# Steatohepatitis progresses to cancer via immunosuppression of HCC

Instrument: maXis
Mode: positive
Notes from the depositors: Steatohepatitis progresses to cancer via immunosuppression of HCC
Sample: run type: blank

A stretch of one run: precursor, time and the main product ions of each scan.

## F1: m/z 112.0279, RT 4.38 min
75.008 | 4
79.018 | 6
81.007 | 4
82.980 | 5
84.003 | 4
88.018 | 7
93.019 | 17
97.006 | 7
98.003 | 4
99.022 | 8
100.944 | 4
102.025 | 6
108.019 | 5
112.027 | 100

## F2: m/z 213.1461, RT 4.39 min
95.084 | 12
125.973 | 13
126.020 | 20
133.055 | 15
144.001 | 25
144.036 | 16
146.974 | 11
149.931 | 19
162.008 | 21
183.029 | 15
194.952 | 12
195.069 | 14
196.117 | 12
213.146 | 100

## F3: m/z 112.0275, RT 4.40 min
75.006 | 7
84.014 | 15
88.022 | 7
90.012 | 7
93.019 | 30
94.022 | 6
97.030 | 10
98.023 | 7
99.020 | 11
100.012 | 7
103.021 | 8
109.024 | 9
110.021 | 9
112.028 | 100

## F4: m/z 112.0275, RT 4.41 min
75.009 | 13
84.013 | 7
93.018 | 37
98.008 | 5
99.019 | 35
107.023 | 6
112.028 | 100

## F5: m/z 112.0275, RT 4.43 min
75.004 | 9
79.019 | 7
84.015 | 26
86.970 | 6
90.013 | 6
93.017 | 15
97.009 | 7
99.016 | 20
102.029 | 9
106.029 | 16
109.026 | 5
112.027 | 100

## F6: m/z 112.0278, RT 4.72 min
88.000 | 7
90.016 | 9
93.018 | 22
97.019 | 9
99.018 | 13
106.026 | 9
107.013 | 7
109.029 | 8
112.027 | 100

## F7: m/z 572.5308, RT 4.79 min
182.956 | 10
222.199 | 10
276.025 | 14
285.283 | 14
335.113 | 12
337.221 | 11
479.247 | 11
494.519 | 13
526.396 | 13
526.513 | 100
527.008 | 26
530.505 | 10
535.506 | 12
540.514 | 10

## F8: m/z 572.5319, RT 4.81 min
112.991 | 26
131.001 | 30
276.049 | 15
330.932 | 13
337.208 | 16
343.964 | 14
351.916 | 15
372.942 | 13
379.233 | 15
508.242 | 14
526.507 | 100
527.015 | 50
540.509 | 15
554.750 | 17

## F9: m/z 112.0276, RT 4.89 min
87.001 | 13
88.021 | 16
93.021 | 68
97.022 | 11
99.018 | 12
102.018 | 9
103.024 | 38
107.019 | 14
109.011 | 13
112.029 | 100

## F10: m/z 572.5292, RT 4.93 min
131.002 | 19
149.002 | 11
188.001 | 9
189.983 | 10
202.100 | 9
236.963 | 9
283.014 | 10
334.025 | 10
353.965 | 10
513.016 | 9
526.002 | 9
526.502 | 100
527.022 | 29
535.495 | 10

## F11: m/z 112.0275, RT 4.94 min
76.008 | 5
80.007 | 10
84.015 | 21
86.976 | 5
89.012 | 6
93.020 | 19
97.010 | 17
98.006 | 6
99.017 | 11
112.027 | 100

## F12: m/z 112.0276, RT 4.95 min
75.006 | 9
80.009 | 9
81.010 | 14
84.015 | 27
88.014 | 14
88.999 | 9
90.014 | 38
91.017 | 11
93.006 | 11
93.021 | 42
100.970 | 12
106.961 | 7
112.027 | 100

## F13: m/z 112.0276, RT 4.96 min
75.007 | 7
91.029 | 9
93.019 | 7
97.010 | 13
98.012 | 13
98.987 | 6
99.019 | 40
100.027 | 6
112.028 | 100

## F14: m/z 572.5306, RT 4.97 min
131.004 | 24
245.074 | 12
304.931 | 17
320.031 | 12
339.226 | 23
340.064 | 12
411.230 | 13
415.110 | 11
421.008 | 12
457.014 | 13
526.509 | 100
527.013 | 46
527.503 | 15
568.911 | 12

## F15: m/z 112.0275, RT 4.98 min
79.997 | 10
84.013 | 16
88.020 | 9
89.003 | 12
89.051 | 9
90.014 | 8
90.944 | 9
93.020 | 46
97.034 | 13
99.019 | 3
107.023 | 7
112.028 | 100

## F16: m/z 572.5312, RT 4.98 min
131.001 | 47
134.020 | 11
149.009 | 11
224.902 | 12
276.163 | 12
295.229 | 11
321.187 | 10
481.195 | 11
512.099 | 10
526.504 | 100
527.520 | 11
544.503 | 11
552.021 | 9
570.796 | 13

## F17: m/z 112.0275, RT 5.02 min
84.014 | 13
88.003 | 10
90.945 | 7
92.011 | 9
93.020 | 42
97.078 | 13
98.007 | 21
98.973 | 8
99.019 | 20
106.015 | 12
109.039 | 12
110.012 | 13
112.028 | 100

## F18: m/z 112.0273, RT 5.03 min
84.011 | 7
90.016 | 6
93.020 | 14
97.989 | 5
99.017 | 19
100.038 | 9
102.030 | 8
112.027 | 100

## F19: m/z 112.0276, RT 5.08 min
88.003 | 7
89.885 | 7
90.014 | 7
93.019 | 23
97.007 | 8
97.031 | 5
98.987 | 7
99.021 | 7
100.027 | 4
100.939 | 12
106.027 | 9
106.964 | 6
109.030 | 9
112.028 | 100

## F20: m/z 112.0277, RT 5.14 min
84.013 | 20
90.014 | 25
93.019 | 12
97.020 | 15
98.007 | 10
99.018 | 43
100.015 | 11
102.025 | 12
103.025 | 13
107.019 | 15
112.027 | 100

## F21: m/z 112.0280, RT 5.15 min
75.011 | 10
79.013 | 9
84.010 | 7
88.000 | 8
89.017 | 9
90.017 | 10
93.017 | 8
97.028 | 6
106.018 | 12
107.021 | 11
112.030 | 100

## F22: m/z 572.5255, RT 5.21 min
149.015 | 19
167.023 | 19
249.113 | 10
338.074 | 8
348.092 | 16
364.971 | 8
386.477 | 8
415.220 | 10
433.486 | 9
478.571 | 12
526.515 | 100
527.004 | 25
531.512 | 9
547.014 | 10

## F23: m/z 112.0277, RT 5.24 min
74.994 | 6
79.010 | 7
84.015 | 14
88.003 | 5
93.018 | 12
97.009 | 9
98.948 | 7
99.020 | 16
100.989 | 5
102.027 | 9
106.028 | 7
109.017 | 9
112.028 | 100

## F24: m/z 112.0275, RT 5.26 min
75.009 | 9
84.013 | 7
93.021 | 17
97.021 | 16
98.009 | 7
99.020 | 21
106.027 | 7
106.944 | 4
108.996 | 8
109.026 | 7
112.027 | 100

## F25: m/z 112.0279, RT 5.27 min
75.008 | 12
84.015 | 9
88.999 | 11
89.014 | 10
90.014 | 26
93.019 | 30
97.011 | 14
99.018 | 32
100.032 | 12
100.942 | 8
100.990 | 7
106.025 | 13
107.012 | 10
112.026 | 100

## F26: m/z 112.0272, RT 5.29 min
84.017 | 10
85.002 | 10
93.021 | 18
93.051 | 8
97.009 | 12
97.982 | 7
98.008 | 9
99.017 | 30
112.028 | 100

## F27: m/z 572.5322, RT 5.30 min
151.010 | 9
220.144 | 8
253.024 | 13
304.072 | 9
321.228 | 10
340.222 | 8
404.944 | 8
455.214 | 9
463.220 | 8
498.997 | 10
526.506 | 100
527.011 | 22
531.499 | 11
563.942 | 9

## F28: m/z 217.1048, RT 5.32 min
92.951 | 6
109.098 | 10
131.000 | 22
164.987 | 7
193.136 | 8
194.978 | 9
195.019 | 21
203.144 | 5
213.078 | 7
217.107 | 100

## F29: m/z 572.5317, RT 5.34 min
149.012 | 18
167.128 | 12
177.972 | 18
213.121 | 14
236.965 | 15
295.167 | 13
378.999 | 12
409.241 | 13
443.476 | 13
467.996 | 14
500.069 | 12
509.009 | 15
526.510 | 100
527.024 | 37

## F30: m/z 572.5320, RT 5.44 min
131.000 | 17
149.015 | 20
237.115 | 19
243.094 | 14
262.186 | 12
268.964 | 15
320.967 | 11
339.227 | 26
363.134 | 12
386.970 | 13
526.510 | 100
527.009 | 15
527.505 | 11
561.508 | 13

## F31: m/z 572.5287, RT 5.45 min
167.024 | 14
207.993 | 9
267.063 | 12
368.081 | 8
388.966 | 8
440.931 | 8
469.471 | 9
478.125 | 12
479.076 | 9
499.256 | 9
526.508 | 100
527.017 | 21
529.045 | 10
541.019 | 9

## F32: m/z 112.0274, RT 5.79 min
86.007 | 6
88.023 | 10
90.014 | 13
93.019 | 33
99.022 | 7
106.014 | 7
107.015 | 6
109.019 | 6
112.027 | 100

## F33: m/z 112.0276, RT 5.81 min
88.023 | 5
93.010 | 7
99.017 | 7
102.960 | 5
106.025 | 6
109.020 | 5
112.027 | 100

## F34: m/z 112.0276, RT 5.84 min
86.979 | 4
93.018 | 21
98.019 | 7
101.027 | 5
102.014 | 3
112.028 | 100

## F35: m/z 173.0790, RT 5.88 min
97.098 | 8
131.927 | 5
131.976 | 13
149.939 | 13
150.014 | 29
162.010 | 10
167.014 | 11
167.949 | 7
173.076 | 100

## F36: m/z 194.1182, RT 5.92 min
83.084 | 11
132.005 | 10
134.999 | 12
135.043 | 23
149.010 | 10
153.931 | 11
165.023 | 13
170.000 | 10
172.048 | 14
174.993 | 10
189.045 | 14
194.121 | 100

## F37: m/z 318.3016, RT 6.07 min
134.025 | 17
151.007 | 14
218.953 | 15
221.028 | 11
224.941 | 12
229.022 | 14
239.155 | 11
249.996 | 17
253.001 | 15
282.289 | 12
316.123 | 13
316.152 | 15
316.284 | 31
318.299 | 100

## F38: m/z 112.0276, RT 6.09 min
82.980 | 6
84.016 | 13
89.014 | 9
90.014 | 7
93.016 | 5
98.005 | 6
98.016 | 8
98.984 | 6
99.018 | 17
100.013 | 12
101.008 | 6
109.020 | 13
110.025 | 9
112.028 | 100

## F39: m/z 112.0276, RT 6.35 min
79.019 | 10
82.981 | 7
88.011 | 4
97.010 | 45
97.029 | 8
98.010 | 10
99.019 | 10
100.022 | 17
102.954 | 10
107.013 | 6
108.916 | 5
109.061 | 7
112.027 | 100

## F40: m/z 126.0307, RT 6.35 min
82.013 | 14
84.958 | 100
126.031 | 16

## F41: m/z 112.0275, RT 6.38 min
84.012 | 7
88.995 | 7
89.012 | 5
93.019 | 19
97.028 | 6
98.019 | 12
99.019 | 30
100.014 | 6
107.021 | 5
109.019 | 5
110.026 | 6
112.027 | 100

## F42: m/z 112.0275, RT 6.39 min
80.006 | 7
84.015 | 9
88.023 | 7
88.953 | 5
88.997 | 10
93.004 | 9
93.019 | 20
93.067 | 6
97.027 | 9
98.019 | 7
106.014 | 8
109.031 | 11
110.018 | 7
112.028 | 100

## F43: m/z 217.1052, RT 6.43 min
81.070 | 14
129.978 | 7
131.007 | 7
134.960 | 6
149.016 | 9
159.112 | 7
171.014 | 6
175.981 | 7
177.006 | 12
194.990 | 8
195.018 | 25
207.137 | 11
217.106 | 100

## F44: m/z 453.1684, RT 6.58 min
112.033 | 11
276.912 | 15
294.090 | 12
295.191 | 8
319.966 | 10
339.191 | 8
340.243 | 11
374.990 | 12
378.123 | 11
379.155 | 10
389.048 | 8
393.321 | 6
438.080 | 12
453.170 | 100

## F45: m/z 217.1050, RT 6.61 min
121.100 | 14
134.959 | 12
136.928 | 20
149.010 | 10
151.941 | 11
152.110 | 20
164.098 | 12
172.990 | 13
176.981 | 11
177.007 | 27
192.134 | 11
194.999 | 10
206.095 | 17
217.103 | 100

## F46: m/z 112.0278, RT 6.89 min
88.990 | 10
90.014 | 12
93.012 | 14
97.007 | 9
97.027 | 11
99.016 | 8
100.011 | 19
107.022 | 9
112.027 | 100

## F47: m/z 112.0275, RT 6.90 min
75.006 | 10
81.010 | 11
84.014 | 22
93.019 | 26
97.018 | 11
100.014 | 8
101.015 | 14
103.022 | 13
107.014 | 11
109.019 | 8
112.028 | 100

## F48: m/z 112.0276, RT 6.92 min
84.017 | 8
88.005 | 8
90.014 | 12
93.020 | 10
96.004 | 5
97.007 | 7
97.029 | 8
98.014 | 8
99.019 | 10
101.014 | 8
107.024 | 7
109.024 | 10
110.024 | 10
112.028 | 100

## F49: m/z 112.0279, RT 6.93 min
79.014 | 6
88.021 | 16
88.950 | 8
93.019 | 38
95.012 | 3
97.008 | 9
99.019 | 23
106.027 | 9
107.020 | 6
109.027 | 10
112.027 | 100

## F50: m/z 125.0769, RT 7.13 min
78.032 | 33
84.959 | 100
114.016 | 33

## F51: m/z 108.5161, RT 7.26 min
77.998 | 27
87.000 | 14
98.511 | 100
98.641 | 6
100.188 | 6

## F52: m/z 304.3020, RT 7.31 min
74.971 | 10
92.038 | 9
134.078 | 6
177.974 | 7
180.956 | 7
184.997 | 10
210.969 | 5
212.242 | 8
266.167 | 11
278.170 | 6
284.227 | 5
304.303 | 100

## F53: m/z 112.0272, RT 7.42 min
84.010 | 12
87.998 | 8
88.998 | 16
89.016 | 14
93.016 | 14
97.008 | 9
98.003 | 7
100.003 | 8
103.026 | 14
106.011 | 9
107.014 | 7
109.018 | 7
110.017 | 8
112.028 | 100

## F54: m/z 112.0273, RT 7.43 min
79.996 | 10
81.008 | 9
84.014 | 9
88.025 | 10
89.016 | 12
93.019 | 19
94.025 | 15
96.008 | 11
97.011 | 11
98.018 | 14
99.003 | 7
100.013 | 10
110.017 | 7
112.027 | 100

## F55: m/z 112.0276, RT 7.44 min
84.014 | 29
88.998 | 15
93.020 | 26
97.009 | 23
97.029 | 16
98.005 | 26
98.133 | 7
99.013 | 8
100.016 | 10
100.937 | 11
101.007 | 11
106.014 | 10
112.027 | 100

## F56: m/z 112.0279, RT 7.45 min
84.009 | 14
88.003 | 29
89.005 | 17
93.020 | 42
97.009 | 20
97.028 | 12
99.018 | 11
101.009 | 11
102.021 | 9
106.023 | 12
109.021 | 9
112.028 | 100

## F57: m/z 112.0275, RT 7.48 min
75.013 | 10
79.019 | 11
82.979 | 14
88.000 | 22
89.000 | 9
91.009 | 11
93.021 | 70
95.020 | 12
96.992 | 16
98.004 | 13
100.033 | 13
106.014 | 10
109.016 | 10
112.028 | 100

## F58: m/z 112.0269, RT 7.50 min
75.006 | 6
77.997 | 8
84.016 | 16
88.006 | 14
89.016 | 4
90.019 | 16
92.904 | 7
93.018 | 16
97.007 | 14
97.093 | 11
98.014 | 13
109.019 | 20
112.027 | 100

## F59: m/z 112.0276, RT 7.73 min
79.991 | 7
84.015 | 14
84.995 | 9
88.023 | 8
89.017 | 11
91.008 | 14
93.019 | 18
94.016 | 11
97.010 | 26
98.003 | 21
100.988 | 9
103.022 | 11
106.015 | 22
112.027 | 100

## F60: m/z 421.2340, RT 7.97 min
83.054 | 12
216.927 | 8
221.021 | 7
321.145 | 33
323.157 | 10
327.093 | 11
335.180 | 8
337.204 | 14
368.059 | 8
378.156 | 8
390.238 | 12
419.187 | 16
419.245 | 9
421.238 | 100

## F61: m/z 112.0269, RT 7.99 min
84.020 | 7
84.995 | 9
88.003 | 33
89.004 | 9
90.945 | 6
92.897 | 7
97.009 | 16
98.007 | 9
98.997 | 6
99.016 | 9
100.011 | 17
106.014 | 24
110.018 | 13
112.027 | 100

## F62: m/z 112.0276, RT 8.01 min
78.998 | 10
81.005 | 11
89.001 | 6
93.021 | 36
97.009 | 9
98.015 | 10
98.974 | 7
99.019 | 23
100.010 | 10
100.942 | 7
103.092 | 10
104.945 | 7
106.015 | 9
112.028 | 100

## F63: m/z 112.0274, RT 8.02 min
84.015 | 18
88.007 | 27
93.022 | 5
97.008 | 42
97.028 | 13
98.000 | 8
99.021 | 13
100.013 | 9
100.031 | 4
106.016 | 14
107.012 | 13
109.017 | 32
112.028 | 100

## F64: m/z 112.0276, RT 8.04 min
88.000 | 12
88.999 | 9
93.019 | 22
97.006 | 32
98.016 | 12
99.019 | 69
100.011 | 9
100.927 | 7
103.023 | 14
104.896 | 6
112.028 | 100

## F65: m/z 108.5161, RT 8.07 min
77.997 | 33
86.002 | 33
87.003 | 100
96.008 | 55
104.038 | 30

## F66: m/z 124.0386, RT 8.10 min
112.028 | 4
124.039 | 100

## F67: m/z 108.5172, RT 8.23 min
77.997 | 25
86.005 | 15
87.002 | 100
96.005 | 15
105.869 | 10

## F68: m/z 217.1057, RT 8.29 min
131.000 | 15
149.008 | 10
149.984 | 9
152.972 | 13
159.008 | 11
167.014 | 10
174.127 | 9
175.046 | 8
177.003 | 8
193.113 | 11
194.992 | 10
201.996 | 12
202.145 | 17
217.105 | 100

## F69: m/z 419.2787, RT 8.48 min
118.926 | 9
180.983 | 18
207.042 | 12
229.147 | 11
249.897 | 10
267.055 | 9
307.222 | 10
338.260 | 9
353.240 | 13
355.216 | 11
357.232 | 9
359.238 | 14
383.030 | 9
419.278 | 100

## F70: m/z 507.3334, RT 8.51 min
136.929 | 11
162.023 | 6
258.074 | 7
311.144 | 6
327.940 | 7
329.149 | 7
413.255 | 6
421.223 | 9
437.195 | 7
459.754 | 6
460.781 | 7
477.155 | 7
505.363 | 7
507.331 | 100

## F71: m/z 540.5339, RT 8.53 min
128.954 | 8
252.266 | 14
282.287 | 14
300.286 | 46
301.290 | 16
304.095 | 11
333.860 | 7
340.101 | 8
356.122 | 8
379.456 | 9
411.278 | 9
447.841 | 12
469.803 | 7
540.538 | 100

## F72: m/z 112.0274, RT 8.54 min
77.012 | 21
83.999 | 14
87.999 | 22
89.000 | 26
90.012 | 15
93.017 | 14
97.009 | 15
98.002 | 14
99.020 | 14
103.022 | 14
106.029 | 15
109.016 | 31
110.021 | 15
112.026 | 100

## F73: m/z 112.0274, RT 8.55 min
81.956 | 6
88.001 | 6
88.018 | 7
88.999 | 19
90.012 | 9
90.945 | 7
93.018 | 15
98.014 | 9
99.021 | 18
100.007 | 6
101.012 | 10
107.016 | 9
109.020 | 13
112.027 | 100

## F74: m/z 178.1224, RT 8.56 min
91.052 | 8
112.992 | 11
118.969 | 15
119.048 | 34
131.003 | 42
133.108 | 15
142.114 | 5
149.014 | 12
159.004 | 8
172.956 | 8
178.126 | 100

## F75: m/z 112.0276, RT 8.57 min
75.008 | 21
78.995 | 10
88.002 | 17
89.000 | 23
91.007 | 9
93.019 | 18
95.019 | 7
97.007 | 17
98.006 | 31
99.017 | 10
100.014 | 9
101.004 | 12
106.012 | 27
112.028 | 100

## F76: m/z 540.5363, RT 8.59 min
173.894 | 9
177.117 | 9
177.174 | 9
240.036 | 10
264.275 | 11
271.292 | 10
282.281 | 38
283.279 | 13
300.295 | 34
301.306 | 17
371.230 | 11
465.400 | 10
507.508 | 12
540.536 | 100

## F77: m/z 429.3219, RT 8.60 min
126.054 | 8
204.136 | 7
204.933 | 9
233.181 | 6
272.938 | 6
313.274 | 7
340.226 | 9
341.093 | 7
351.755 | 7
359.210 | 6
361.188 | 6
418.400 | 9
427.485 | 8
429.317 | 100

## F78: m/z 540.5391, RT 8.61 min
186.982 | 6
206.054 | 7
282.283 | 29
284.298 | 8
300.286 | 41
311.273 | 8
356.961 | 7
372.218 | 6
420.026 | 7
460.227 | 6
482.706 | 6
511.990 | 7
538.518 | 8
540.535 | 100

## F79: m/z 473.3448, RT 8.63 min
102.038 | 8
134.975 | 7
155.012 | 7
290.931 | 8
325.658 | 7
333.721 | 8
341.085 | 11
405.183 | 7
411.057 | 7
449.190 | 8
455.189 | 8
460.342 | 8
471.240 | 8
473.349 | 100

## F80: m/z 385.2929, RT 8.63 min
84.959 | 7
145.099 | 7
147.009 | 8
149.021 | 9
230.113 | 7
296.311 | 12
313.209 | 7
343.213 | 12
343.901 | 6
346.201 | 6
361.237 | 6
383.343 | 9
385.291 | 100

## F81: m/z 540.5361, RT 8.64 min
252.270 | 9
282.278 | 21
286.898 | 7
300.294 | 31
301.290 | 8
323.962 | 7
379.678 | 7
426.476 | 8
462.693 | 9
498.486 | 8
505.142 | 8
536.788 | 7
538.581 | 8
540.537 | 100

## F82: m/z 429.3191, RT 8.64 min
99.982 | 12
184.074 | 15
193.130 | 13
214.128 | 10
222.176 | 13
264.223 | 11
299.000 | 13
304.915 | 13
347.199 | 14
362.258 | 19
380.900 | 11
398.777 | 12
408.110 | 17
429.319 | 100

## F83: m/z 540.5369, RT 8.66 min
133.833 | 5
181.152 | 6
252.268 | 10
270.282 | 5
282.279 | 23
284.290 | 8
299.304 | 5
300.290 | 31
301.290 | 7
488.726 | 6
505.535 | 7
518.776 | 8
538.782 | 6
540.532 | 100

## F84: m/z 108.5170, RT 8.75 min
87.005 | 33
96.008 | 14
97.511 | 19
98.512 | 100
106.524 | 12

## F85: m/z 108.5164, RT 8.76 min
82.995 | 97
95.015 | 100
105.998 | 68

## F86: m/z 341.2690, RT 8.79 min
80.949 | 6
176.071 | 7
177.036 | 17
214.930 | 12
218.930 | 8
250.919 | 6
271.248 | 10
282.280 | 13
283.158 | 9
283.912 | 6
287.025 | 7
308.142 | 14
321.286 | 14
341.271 | 100

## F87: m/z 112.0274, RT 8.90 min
75.009 | 29
79.015 | 18
80.004 | 57
84.012 | 36
88.004 | 62
97.010 | 100
98.007 | 28
98.945 | 19
99.021 | 25
100.011 | 78
106.014 | 80
108.133 | 26
109.016 | 59

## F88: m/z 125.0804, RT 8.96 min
80.047 | 21
84.053 | 16
102.962 | 10
116.975 | 34
125.081 | 100

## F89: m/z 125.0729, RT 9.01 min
84.044 | 27
84.959 | 40
97.113 | 30
102.970 | 18
112.979 | 20
118.966 | 21
120.978 | 24
125.074 | 100

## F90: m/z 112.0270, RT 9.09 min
79.994 | 17
81.008 | 23
87.913 | 27
88.002 | 34
89.001 | 21
93.016 | 19
97.006 | 29
97.027 | 23
98.007 | 92
99.021 | 41
106.009 | 19
107.010 | 19
109.019 | 59
112.030 | 100

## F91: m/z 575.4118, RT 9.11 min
104.098 | 4
119.086 | 3
131.001 | 3
167.018 | 4
297.748 | 6
330.941 | 4
357.205 | 3
446.800 | 7
485.110 | 4
498.702 | 4
526.504 | 6
559.175 | 4
567.826 | 4
575.415 | 100
